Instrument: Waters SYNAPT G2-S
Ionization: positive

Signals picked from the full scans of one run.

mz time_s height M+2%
613.174 337 2.8e2 -
527.273 337 2.8e2 -
328.353 337 2.7e2 -
763.208 338 3.7e2 -
615.395 338 3.2e2 -
346.304 338 2.7e2 -
799.226 339 3.0e2 -
488.502 341 4.0e2 -
556.434 341 3.8e2 -
371.119 341 3.3e2 -
457.155 341 3.2e2 -
281.047 342 5.4e2 -
230.138 342 4.5e2 -
415.030 342 4.2e2 -
332.301 342 3.3e2 -
285.331 343 6.5e2 -
570.589 343 5.6e2 -
402.407 343 4.3e2 -
363.366 343 4.1e2 -
512.410 343 2.9e2 -
422.468 345 4.9e2 -
187.141 345 4.2e2 -
580.287 345 2.8e2 -
162.110 347 3.1e2 -
637.301 347 2.9e2 -
473.340 347 2.8e2 -
439.168 349 5.4e2 -
212.235 349 4.7e2 -
224.088 349 3.0e2 -
129.101 349 2.8e2 -
401.211 350 4.6e2 -
836.241 350 4.6e2 -
506.271 350 4.0e2 -
194.115 351 6.5e2 -
781.141 351 3.7e2 -
350.110 351 3.5e2 -
430.150 351 3.4e2 -
305.153 351 3.3e2 -
347.309 352 3.0e2 -
139.986 353 3.1e2 -
209.151 353 2.9e2 -
355.065 354 6.3e2 -
420.235 354 5.4e2 -
615.393 354 4.0e2 -
474.459 354 3.5e2 -
356.066 354 3.1e2 -
329.102 354 2.7e2 -
225.142 355 3.4e2 -
335.336 357 4.4e2 -
305.112 357 3.2e2 -
374.335 357 3.0e2 -
581.287 357 2.7e2 -
516.534 358 6.4e2 -
346.307 358 4.0e2 -
415.033 358 4.0e2 -
544.163 358 3.8e2 -
522.590 358 3.7e2 -
373.137 358 3.4e2 -
253.116 358 2.9e2 -
162.110 359 5.1e2 -
403.144 359 3.5e2 -
322.162 359 2.8e2 -
444.173 359 2.8e2 -
350.195 360 3.3e2 -
404.204 361 4.7e2 -
170.127 361 4.4e2 -
180.100 361 4.1e2 -
512.407 361 2.9e2 -
332.186 362 4.5e2 -
282.090 362 4.0e2 -
306.303 362 3.4e2 -
124.963 362 3.0e2 -
304.058 363 5.7e2 -
389.394 363 4.9e2 -
240.229 363 3.7e2 -
394.436 363 3.0e2 -
422.188 364 3.8e2 -
316.080 364 3.7e2 -
339.369 364 3.5e2 -
186.071 364 3.5e2 -
814.593 364 3.2e2 -
139.121 364 2.7e2 -
330.094 365 5.4e2 -
312.150 365 5.4e2 -
376.095 365 4.0e2 -
286.306 365 3.6e2 -
261.073 365 3.4e2 -
272.091 365 3.1e2 -
368.420 365 2.8e2 -
341.014 366 5.4e2 -
489.313 366 3.5e2 -
474.461 366 2.8e2 -
172.093 366 2.7e2 -
194.152 367 4.6e2 -
332.108 367 4.4e2 -
276.105 367 4.3e2 -
429.236 367 3.2e2 -
360.333 367 3.1e2 -
286.069 367 3.0e2 -
360.122 368 5.2e2 -
